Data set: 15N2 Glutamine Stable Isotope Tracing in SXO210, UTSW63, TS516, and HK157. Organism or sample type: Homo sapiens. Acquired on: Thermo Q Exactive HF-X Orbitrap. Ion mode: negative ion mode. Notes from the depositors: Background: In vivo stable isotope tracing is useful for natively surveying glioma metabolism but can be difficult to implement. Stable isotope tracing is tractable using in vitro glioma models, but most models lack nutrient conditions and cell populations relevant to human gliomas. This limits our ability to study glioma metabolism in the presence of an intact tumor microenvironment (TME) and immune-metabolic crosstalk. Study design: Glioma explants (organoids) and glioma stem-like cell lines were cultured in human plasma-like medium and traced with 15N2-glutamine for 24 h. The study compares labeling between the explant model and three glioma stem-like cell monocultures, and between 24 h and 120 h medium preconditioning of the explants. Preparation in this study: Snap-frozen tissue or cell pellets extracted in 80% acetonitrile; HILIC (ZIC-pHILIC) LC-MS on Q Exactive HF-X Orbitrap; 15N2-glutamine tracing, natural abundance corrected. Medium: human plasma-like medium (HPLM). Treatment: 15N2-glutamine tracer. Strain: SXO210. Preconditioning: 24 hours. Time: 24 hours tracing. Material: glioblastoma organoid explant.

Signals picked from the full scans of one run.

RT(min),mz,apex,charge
3.37,153.030,8.0e4,-
3.37,213.113,7.7e4,-
3.37,95.986,6.0e4,-
3.39,309.170,4.8e5,1
3.39,94.986,2.0e5,-
3.39,178.963,1.4e5,-
3.39,155.947,1.2e5,-
3.39,328.155,1.2e5,-
3.39,270.935,1.0e5,-
3.39,179.038,9.8e4,-
3.39,137.035,9.6e4,-
3.39,238.128,9.6e4,-
3.39,147.030,6.5e4,-
3.41,171.012,6.1e5,-
3.41,173.082,5.7e5,-
3.41,464.315,3.4e5,-
3.41,199.007,2.9e5,-
3.41,210.914,2.4e5,-
3.41,211.134,1.3e5,-
3.41,177.056,1.2e5,-
3.41,299.201,9.5e4,-
3.43,136.991,4.0e5,-
3.43,174.955,3.2e5,-
3.43,279.233,2.6e5,-
3.43,206.960,2.0e5,-
3.43,328.184,1.8e5,-
3.43,84.009,1.2e5,-
3.43,241.108,1.2e5,-
3.43,327.191,1.2e5,-
3.43,301.023,1.2e5,-
3.43,172.106,1.1e5,-
3.43,227.165,1.0e5,-
3.44,201.077,3.4e5,-
3.44,125.061,2.2e5,-
3.44,154.087,2.1e5,-
3.44,149.945,1.9e5,-
3.44,351.221,1.7e5,-
3.44,76.983,1.6e5,-
3.44,111.009,1.4e5,-
3.44,264.158,1.4e5,-
3.44,187.134,1.3e5,-
3.44,182.988,1.3e5,-
3.44,307.112,1.1e5,-
3.44,142.051,1.1e5,-
3.44,160.911,1.0e5,-
3.44,152.072,1.0e5,-
3.44,169.050,1.0e5,-
3.44,255.309,9.0e4,-
3.44,170.082,8.2e4,-
3.46,443.171,3.4e5,1
3.46,255.589,3.0e5,-
3.46,123.056,2.1e5,-
3.46,193.050,1.9e5,-
3.46,245.103,1.8e5,-
3.46,154.967,1.4e5,-
3.46,203.092,1.3e5,-
3.46,465.318,1.1e5,-
3.46,80.917,1.0e5,-
3.46,441.224,7.1e4,-
3.46,203.129,6.6e4,-
3.46,239.129,6.5e4,-
3.48,165.055,6.3e5,1
3.48,282.207,5.1e5,1
3.48,188.951,3.8e5,-
3.48,189.040,3.7e5,-
3.48,225.267,2.5e5,-
3.48,165.024,1.6e5,-
3.48,257.240,1.5e5,-
3.48,239.140,1.3e5,-
3.48,272.097,1.3e5,-
3.48,215.148,1.2e5,-
3.48,244.906,1.2e5,-
3.48,342.134,1.2e5,-
3.48,353.216,1.2e5,-
3.48,260.879,1.2e5,-
3.48,201.113,1.1e5,-
3.48,255.124,1.1e5,-
3.48,250.036,1.0e5,-
3.48,386.182,9.9e4,-
3.48,172.098,8.8e4,-
3.48,213.150,8.3e4,-
3.48,167.026,7.3e4,-
3.50,373.045,4.6e5,1
3.50,240.160,2.8e5,-
3.50,480.310,2.5e5,-
3.50,190.948,2.0e5,-
3.50,140.986,2.0e5,-
3.50,459.166,1.9e5,-
3.50,142.020,1.8e5,-
3.50,229.072,1.4e5,-
3.50,213.186,1.4e5,-
3.50,436.283,1.4e5,-
3.50,169.017,1.2e5,-
3.50,225.149,9.7e4,-
3.50,124.007,7.9e4,-
3.50,186.085,7.5e4,-
3.52,262.095,2.9e5,-
3.52,157.989,2.8e5,-
3.52,184.002,2.5e5,-
3.52,269.103,2.2e5,-
3.52,156.955,2.1e5,-
3.52,199.061,2.1e5,-
3.52,127.040,1.5e5,-
3.52,257.006,1.1e5,-
3.52,214.939,8.6e4,-
3.52,242.181,7.8e4,-
3.52,225.113,7.0e4,-
3.54,497.167,5.9e5,1
3.54,237.124,5.7e5,-
3.54,124.991,5.4e5,-
3.54,173.957,4.8e5,-
3.54,187.061,3.4e5,-
3.54,145.050,2.4e5,-
3.54,169.087,2.1e5,-
3.54,76.971,1.9e5,-
3.54,183.066,1.9e5,-
3.54,462.299,1.7e5,-
3.54,183.102,1.7e5,-
3.54,189.113,1.4e5,-
3.54,299.259,1.4e5,-
3.54,256.086,1.4e5,-
3.54,309.153,1.3e5,-
3.54,299.149,1.3e5,-
3.54,258.171,1.1e5,-
3.54,186.933,1.1e5,-
3.54,351.184,1.0e5,-
3.54,254.103,9.9e4,-
3.54,156.895,9.1e4,-
3.54,241.077,8.1e4,-
3.54,313.175,7.8e4,-
3.56,301.032,3.4e5,-
3.56,225.265,2.8e5,-
3.56,155.005,2.7e5,-
3.56,271.105,2.1e5,-
3.56,197.082,1.4e5,-
3.56,213.113,1.1e5,-
3.56,175.948,1.1e5,-
3.56,154.998,9.6e4,-
3.56,273.134,8.0e4,-
3.56,160.911,7.9e4,-
3.56,861.549,7.9e4,-
3.58,120.035,6.1e5,-
3.58,146.908,4.8e5,-
3.58,227.092,2.6e5,-
3.58,213.077,2.5e5,-
3.58,335.223,2.5e5,-
3.58,149.061,2.2e5,-
3.58,161.045,1.6e5,-
3.58,349.202,1.3e5,-
3.58,115.940,1.2e5,-
3.58,268.192,1.1e5,-
3.58,227.129,1.1e5,-
3.58,181.087,8.7e4,-
3.60,143.071,4.9e5,-
3.60,228.160,4.1e5,-
3.60,285.126,3.2e5,-
3.60,110.025,2.9e5,-
3.60,134.007,1.7e5,-
3.60,135.045,1.6e5,-
3.60,259.118,1.6e5,-
3.60,483.151,1.6e5,-
3.60,211.097,1.4e5,-
3.60,179.035,1.3e5,-
3.60,260.129,1.2e5,-
3.60,111.009,1.1e5,-
3.60,139.978,1.1e5,-
3.60,224.093,9.3e4,-
3.60,761.582,7.9e4,-
3.60,461.249,7.6e4,-
3.62,157.050,6.5e5,-
3.62,242.070,3.6e5,-
3.62,79.957,2.9e5,-
3.62,813.549,2.9e5,1
3.62,127.076,2.3e5,-
3.62,462.759,2.3e5,-
3.62,148.906,2.2e5,-
3.62,462.257,2.2e5,-
3.62,204.981,2.1e5,-
3.62,165.015,1.9e5,-
3.62,247.574,1.6e5,-
3.62,519.149,1.6e5,-
3.62,203.056,1.3e5,-
3.62,226.007,1.0e5,-
3.62,237.077,9.5e4,-
3.62,203.092,8.9e4,-
3.62,122.967,8.1e4,-
3.62,535.123,7.8e4,-
3.63,134.047,1.2e5,-
3.63,243.124,1.2e5,-
3.63,229.108,1.1e5,-
3.63,343.995,9.0e4,-
3.63,217.108,8.6e4,-
3.63,137.991,8.2e4,-
3.63,187.134,7.7e4,-
3.65,234.064,5.7e5,2
3.65,463.265,3.6e5,-
3.65,105.000,3.2e5,-
3.65,321.220,2.5e5,-
3.65,215.092,2.1e5,-
3.65,142.026,1.8e5,-
